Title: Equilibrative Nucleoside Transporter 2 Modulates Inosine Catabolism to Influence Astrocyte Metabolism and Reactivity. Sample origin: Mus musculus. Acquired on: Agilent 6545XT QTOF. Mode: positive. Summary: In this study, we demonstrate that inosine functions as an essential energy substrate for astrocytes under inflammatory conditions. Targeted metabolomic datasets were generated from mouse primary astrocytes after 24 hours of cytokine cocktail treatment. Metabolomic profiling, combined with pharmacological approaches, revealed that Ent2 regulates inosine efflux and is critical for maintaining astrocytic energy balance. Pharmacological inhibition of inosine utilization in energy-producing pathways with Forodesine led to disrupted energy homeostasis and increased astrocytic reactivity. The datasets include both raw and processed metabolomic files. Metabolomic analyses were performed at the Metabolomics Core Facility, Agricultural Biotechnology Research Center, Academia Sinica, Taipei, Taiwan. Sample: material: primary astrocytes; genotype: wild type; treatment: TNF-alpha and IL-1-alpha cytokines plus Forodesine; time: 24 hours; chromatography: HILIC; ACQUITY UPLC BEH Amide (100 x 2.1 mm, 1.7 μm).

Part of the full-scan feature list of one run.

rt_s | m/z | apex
160 | 178.086 | 8.0e2
160 | 241.002 | 5.0e2
160 | 99.055 | 4.3e2
160 | 417.095 | 4.3e2
160 | 304.898 | 3.5e2
160 | 116.016 | 1.1e3
160 | 167.107 | 1.0e3
160 | 194.117 | 9.7e2
160 | 152.070 | 7.1e2
160 | 436.089 | 5.9e2
160 | 449.358 | 3.5e2
160 | 226.180 | 3.1e2
160 | 88.112 | 3.0e2
160 | 243.133 | 2.8e2
160 | 212.129 | 2.7e2
161 | 93.070 | 6.6e2
161 | 114.102 | 4.6e2
161 | 84.974 | 4.6e2
161 | 126.066 | 4.1e2
161 | 152.108 | 3.0e2
161 | 149.096 | 2.7e2
161 | 227.128 | 2.5e2
161 | 109.101 | 6.5e2
161 | 155.071 | 5.3e2
161 | 243.043 | 4.7e2
161 | 413.266 | 4.4e2
161 | 181.124 | 3.8e2
161 | 155.117 | 2.9e2
161 | 179.107 | 2.9e2
162 | 223.977 | 1.2e3
162 | 103.124 | 5.6e2
162 | 139.094 | 4.8e2
162 | 111.055 | 4.6e2
162 | 105.954 | 4.0e2
162 | 137.106 | 3.7e2
162 | 178.144 | 9.4e2
162 | 88.087 | 6.9e2
162 | 142.122 | 6.0e2
162 | 130.086 | 5.8e2
162 | 110.060 | 4.8e2
162 | 250.987 | 3.8e2
162 | 102.128 | 3.7e2
162 | 185.118 | 3.3e2
163 | 123.055 | 9.9e2
163 | 122.096 | 8.7e2
163 | 195.122 | 5.1e2
163 | 78.985 | 3.8e2
163 | 242.132 | 7.5e2
163 | 121.064 | 3.2e2
163 | 114.092 | 3.2e2
164 | 295.000 | 6.8e2
164 | 463.977 | 5.1e2
164 | 108.058 | 4.4e2
164 | 202.105 | 3.8e2
164 | 135.080 | 2.8e2
164 | 523.046 | 9.0e2
164 | 420.014 | 8.9e2
164 | 103.955 | 7.9e2
164 | 83.085 | 4.3e2
164 | 545.028 | 4.0e2
165 | 251.036 | 1.1e3
165 | 123.044 | 9.7e2
165 | 398.032 | 7.9e2
165 | 112.076 | 4.6e2
165 | 773.073 | 3.3e2
165 | 276.101 | 3.3e2
165 | 303.185 | 9.2e2
165 | 128.018 | 7.9e2
165 | 441.995 | 6.3e2
165 | 119.049 | 5.9e2
165 | 163.976 | 5.4e2
165 | 124.076 | 5.2e2
165 | 216.171 | 4.3e2
166 | 234.127 | 9.9e2
166 | 196.179 | 6.2e2
166 | 95.049 | 5.3e2
166 | 479.951 | 4.3e2
166 | 189.086 | 4.3e2
166 | 214.190 | 4.2e2
166 | 239.126 | 3.0e2
166 | 147.077 | 4.7e2
166 | 359.123 | 4.4e2
167 | 92.027 | 8.4e2
167 | 166.134 | 7.3e2
167 | 171.149 | 2.6e2
167 | 153.138 | 8.2e2
167 | 332.956 | 6.8e2
167 | 107.049 | 2.6e2
168 | 316.982 | 1.1e3
168 | 108.012 | 8.8e2
168 | 155.117 | 8.1e2
168 | 208.180 | 6.7e2
168 | 174.160 | 6.1e2
168 | 127.024 | 4.8e2
168 | 342.237 | 3.7e2
168 | 186.113 | 3.5e2
169 | 55.054 | 6.4e2
169 | 73.085 | 6.3e2
169 | 112.088 | 6.2e2
169 | 147.043 | 4.7e2
169 | 335.105 | 4.5e2
169 | 225.206 | 3.7e2
169 | 263.168 | 7.8e2
169 | 222.113 | 7.2e2
169 | 201.159 | 5.4e2
169 | 127.086 | 2.7e2
170 | 241.154 | 1.2e3
170 | 140.119 | 1.1e3
170 | 202.180 | 7.5e2
170 | 171.982 | 2.7e2
170 | 144.927 | 6.0e2
172 | 149.117 | 8.4e2
173 | 128.953 | 1.3e3
175 | 241.154 | 9.2e2
175 | 262.165 | 4.8e2
175 | 138.055 | 8.8e2
175 | 226.091 | 7.0e2
175 | 342.232 | 7.0e2
176 | 182.082 | 1.0e3
176 | 250.127 | 4.8e2
176 | 165.054 | 1.1e3
176 | 145.050 | 1.1e3
176 | 91.054 | 5.3e2
177 | 144.102 | 8.2e2
177 | 139.051 | 5.8e2
177 | 104.082 | 5.2e2
177 | 123.044 | 4.8e2
177 | 121.040 | 3.2e2
177 | 55.054 | 5.3e2
177 | 77.038 | 4.9e2
177 | 273.173 | 3.0e2
178 | 125.071 | 5.1e2
178 | 74.096 | 4.9e2
178 | 81.071 | 4.9e2
178 | 124.086 | 3.8e2
178 | 116.126 | 3.8e2
178 | 229.155 | 3.3e2
178 | 104.071 | 9.2e2
178 | 201.101 | 6.1e2
178 | 105.954 | 4.7e2
178 | 256.249 | 3.3e2
179 | 227.187 | 1.2e3
179 | 90.111 | 6.7e2
179 | 223.977 | 5.9e2
179 | 186.197 | 4.2e2
179 | 128.070 | 3.5e2
179 | 113.060 | 2.8e2
179 | 140.126 | 6.9e2
179 | 463.978 | 6.3e2
179 | 359.124 | 5.2e2
179 | 361.190 | 5.0e2
179 | 199.196 | 4.3e2
179 | 114.066 | 3.8e2
179 | 196.144 | 3.1e2
180 | 316.982 | 1.1e3
180 | 479.952 | 4.3e2
180 | 310.966 | 4.0e2
180 | 294.999 | 6.8e2
180 | 95.086 | 4.1e2
180 | 127.074 | 2.9e2
181 | 332.956 | 8.3e2
181 | 85.910 | 5.5e2
181 | 277.062 | 5.1e2
181 | 106.087 | 4.8e2
181 | 457.967 | 4.4e2
181 | 261.088 | 7.6e2
181 | 441.995 | 6.0e2
182 | 435.985 | 5.8e2
182 | 162.113 | 4.3e2
182 | 692.024 | 3.2e2
182 | 202.180 | 7.4e2
182 | 648.060 | 6.2e2
182 | 539.019 | 5.2e2
182 | 81.913 | 3.5e2
182 | 797.052 | 3.5e2
183 | 273.017 | 9.2e2
183 | 376.050 | 7.4e2
183 | 183.059 | 4.2e2
183 | 283.175 | 3.4e2
183 | 483.416 | 2.9e2
183 | 163.975 | 1.3e3
183 | 795.056 | 9.2e2
183 | 626.079 | 9.0e2
183 | 670.042 | 7.2e2
183 | 413.999 | 6.5e2
183 | 288.983 | 6.4e2
183 | 82.914 | 3.4e2
183 | 485.430 | 3.0e2
184 | 420.014 | 1.2e3
184 | 545.028 | 7.9e2
184 | 129.102 | 7.8e2
184 | 817.037 | 4.7e2
184 | 139.094 | 4.1e2
185 | 80.050 | 3.6e2
185 | 186.160 | 1.0e3
185 | 186.088 | 9.7e2
186 | 92.050 | 1.1e3
186 | 123.055 | 1.0e3
186 | 95.060 | 6.1e2
186 | 124.086 | 4.0e2
186 | 83.911 | 1.2e3
186 | 99.099 | 7.0e2
186 | 116.125 | 4.3e2
186 | 123.091 | 3.5e2
186 | 228.117 | 2.7e2
187 | 248.149 | 6.9e2
187 | 102.091 | 6.6e2
187 | 143.019 | 4.7e2
187 | 130.159 | 1.1e3
187 | 100.076 | 6.5e2
188 | 143.154 | 1.1e3
188 | 101.008 | 5.0e2
188 | 95.086 | 4.7e2
188 | 93.057 | 3.5e2
188 | 304.168 | 3.4e2
188 | 195.123 | 3.4e2
188 | 111.055 | 3.3e2
188 | 156.149 | 3.3e2
188 | 202.101 | 5.8e2
188 | 239.223 | 5.6e2
188 | 121.040 | 4.1e2
188 | 148.097 | 3.6e2
189 | 158.996 | 5.7e2
189 | 105.954 | 4.7e2
189 | 79.054 | 3.5e2
189 | 307.249 | 2.8e2
189 | 110.071 | 8.1e2
189 | 153.138 | 7.9e2
189 | 93.070 | 5.6e2
189 | 198.087 | 4.3e2
189 | 288.289 | 3.8e2
189 | 99.974 | 2.7e2
190 | 109.076 | 7.4e2
190 | 158.092 | 7.3e2
190 | 229.229 | 5.3e2
190 | 155.117 | 4.8e2
190 | 172.145 | 3.5e2
190 | 229.155 | 3.5e2
190 | 126.103 | 3.4e2
190 | 85.065 | 3.1e2
190 | 165.054 | 2.9e2
190 | 80.050 | 2.9e2
190 | 157.169 | 7.8e2
190 | 222.113 | 6.2e2
190 | 152.070 | 5.9e2
190 | 122.096 | 5.3e2
190 | 234.917 | 4.1e2
190 | 109.101 | 3.8e2
190 | 155.070 | 3.5e2
190 | 113.060 | 3.4e2
190 | 241.002 | 3.2e2
190 | 125.025 | 2.8e2
191 | 82.998 | 1.4e3
191 | 122.081 | 1.2e3
191 | 103.955 | 1.1e3
191 | 291.130 | 7.5e2
191 | 210.196 | 6.8e2
191 | 167.107 | 6.4e2
191 | 201.101 | 5.7e2
191 | 124.076 | 5.4e2
191 | 99.044 | 5.3e2
191 | 56.050 | 3.8e2
191 | 237.196 | 3.2e2
191 | 217.118 | 2.8e2
191 | 262.981 | 7.0e2
191 | 147.077 | 6.0e2
191 | 75.092 | 5.6e2
191 | 184.180 | 5.0e2
191 | 121.102 | 4.1e2
191 | 114.066 | 4.1e2
191 | 251.982 | 3.9e2
191 | 153.091 | 3.6e2
191 | 136.062 | 3.1e2
192 | 189.087 | 5.1e2
192 | 195.122 | 4.3e2
192 | 296.243 | 3.4e2
192 | 335.106 | 1.3e3
192 | 97.065 | 9.0e2
192 | 113.115 | 8.6e2
192 | 223.977 | 6.7e2
192 | 81.070 | 6.3e2
192 | 204.132 | 5.7e2
192 | 77.038 | 5.5e2
192 | 149.024 | 3.9e2
192 | 101.060 | 3.6e2
192 | 140.002 | 3.6e2
193 | 194.117 | 1.1e3
193 | 187.108 | 6.7e2
193 | 236.149 | 6.6e2
193 | 217.230 | 5.7e2
193 | 399.346 | 4.4e2
193 | 421.329 | 3.7e2
193 | 195.138 | 3.7e2
193 | 229.082 | 2.4e2
193 | 123.081 | 7.8e2
193 | 103.086 | 7.8e2
193 | 267.109 | 7.3e2
193 | 268.091 | 6.8e2
193 | 261.174 | 6.8e2
193 | 100.040 | 4.9e2
193 | 108.081 | 4.8e2
193 | 128.071 | 4.1e2
193 | 225.207 | 3.6e2
194 | 246.108 | 7.0e2
194 | 250.891 | 3.7e2
194 | 109.064 | 3.6e2
194 | 214.154 | 1.0e3
194 | 162.899 | 5.8e2
194 | 169.133 | 3.1e2
195 | 213.207 | 7.4e2
195 | 169.097 | 5.3e2
195 | 298.813 | 1.1e3
195 | 172.181 | 9.6e2
195 | 256.249 | 4.2e2
196 | 414.761 | 8.5e2
197 | 428.795 | 1.4e3
197 | 512.737 | 8.9e2
197 | 430.792 | 8.2e2
197 | 332.815 | 6.6e2
197 | 624.748 | 1.1e3
197 | 180.872 | 1.0e3
197 | 528.770 | 9.9e2
197 | 316.919 | 9.6e2
197 | 610.714 | 9.5e2
197 | 722.724 | 7.7e2
197 | 626.746 | 6.6e2
197 | 757.677 | 6.3e2
197 | 194.905 | 6.1e2
197 | 218.942 | 5.5e2
197 | 906.629 | 4.9e2
197 | 512.873 | 3.1e2
198 | 904.641 | 1.2e3
198 | 902.647 | 8.6e2
198 | 670.753 | 8.6e2
198 | 488.835 | 7.9e2
198 | 292.881 | 7.9e2
198 | 586.811 | 6.7e2
198 | 756.679 | 6.7e2
198 | 953.631 | 5.0e2
198 | 737.712 | 4.6e2
198 | 854.655 | 4.6e2
198 | 755.682 | 4.5e2
198 | 388.860 | 4.1e2
198 | 414.896 | 3.3e2
198 | 474.801 | 3.1e2
198 | 1100.595 | 1.3e3
198 | 964.680 | 1.2e3
198 | 785.701 | 8.2e2
198 | 1002.620 | 8.0e2
198 | 1098.600 | 7.9e2
198 | 866.707 | 7.4e2
198 | 1000.623 | 6.6e2
198 | 834.689 | 6.5e2
198 | 736.713 | 5.5e2
198 | 1198.573 | 5.2e2
198 | 572.777 | 5.0e2
198 | 884.677 | 4.7e2
198 | 140.937 | 4.5e2
198 | 724.722 | 3.9e2
198 | 1030.644 | 3.4e2
199 | 768.728 | 9.1e2
199 | 932.666 | 7.9e2
199 | 814.722 | 6.1e2
199 | 981.655 | 5.5e2
199 | 784.701 | 4.9e2
199 | 833.691 | 4.3e2
199 | 813.721 | 3.7e2
199 | 962.187 | 3.5e2
199 | 1177.610 | 2.7e2
199 | 883.678 | 4.8e2
199 | 1080.629 | 3.4e2
199 | 1128.620 | 2.9e2
200 | 911.701 | 4.9e2
200 | 1010.676 | 4.5e2
200 | 1258.612 | 3.4e2
200 | 238.914 | 8.8e2
200 | 1254.618 | 4.8e2
200 | 631.823 | 3.8e2
200 | 632.819 | 3.2e2
200 | 1354.592 | 3.2e2
201 | 728.797 | 1.1e3
201 | 826.774 | 9.8e2
201 | 912.699 | 5.6e2
201 | 1108.653 | 3.1e2
201 | 727.801 | 6.1e2
201 | 1452.569 | 3.1e2
202 | 1256.615 | 6.8e2
202 | 1011.674 | 4.1e2
202 | 1137.673 | 3.9e2
202 | 1109.651 | 2.8e2
203 | 139.941 | 3.5e2
203 | 531.848 | 1.1e3
204 | 1186.660 | 2.8e2
204 | 823.779 | 9.1e2
204 | 1119.706 | 4.9e2
205 | 431.873 | 7.6e2
206 | 1216.682 | 7.7e2
207 | 1167.692 | 4.0e2
208 | 1022.727 | 6.8e2
208 | 434.867 | 4.1e2
